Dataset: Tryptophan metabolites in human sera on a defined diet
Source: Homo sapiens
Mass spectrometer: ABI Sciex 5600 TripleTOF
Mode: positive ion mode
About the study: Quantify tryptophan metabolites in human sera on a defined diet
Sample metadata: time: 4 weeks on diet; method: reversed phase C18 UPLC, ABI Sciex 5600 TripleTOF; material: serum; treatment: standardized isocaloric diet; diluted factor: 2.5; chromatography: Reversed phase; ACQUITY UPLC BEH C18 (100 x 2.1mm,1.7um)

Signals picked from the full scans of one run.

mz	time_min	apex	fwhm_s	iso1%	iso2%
324.255	14.03	2.6e3	9	-	-
241.208	14.03	2.2e3	11	-	-
433.379	14.03	1.4e3	9	-	-
194.137	14.03	1.3e3	28	-	-
451.290	14.07	2.9e4	7	22	5
429.304	14.07	1.6e4	9	23	4
413.320	14.07	7.4e3	18	-	-
468.361	14.07	4.0e3	9	53	-
465.883	14.07	1.7e3	9	69	-
474.370	14.07	1.5e3	11	43	-
457.423	14.07	1.5e3	9	-	-
447.337	14.07	1.4e3	9	-	-
419.370	14.07	1.3e3	18	-	-
343.291	14.07	1.2e3	9	-	-
454.351	14.11	1.5e4	7	26	-
353.274	14.11	4.1e3	14	-	-
457.368	14.11	1.4e3	14	46	-
435.352	14.11	1.4e3	11	-	-
496.404	14.15	2.2e5	9	-	-
497.406	14.15	1.7e5	9	-	-
499.413	14.15	1.4e4	7	-	-
494.832	14.15	8.6e3	7	-	-
478.391	14.15	4.9e3	7	-	-
267.679	14.18	2.1e3	7	-	-
365.182	14.22	3.7e3	12	24	-
424.328	14.22	2.6e3	9	35	-
276.264	14.22	1.7e3	7	-	-
281.282	14.26	3.6e3	18	16	-
401.339	14.26	3.2e3	7	25	-
313.273	14.26	1.8e3	9	-	-
415.373	14.26	1.5e3	7	-	-
269.240	14.26	1.3e3	7	-	-
410.309	14.26	1.2e3	14	-	-
465.306	14.30	4.5e4	7	24	5
320.295	14.30	1.9e4	11	25	4
443.321	14.30	1.7e4	7	26	-
445.372	14.30	4.4e3	9	-	-
402.313	14.30	1.5e3	11	-	-
331.303	14.30	1.3e3	11	-	-
335.167	14.34	2.9e4	9	26	-
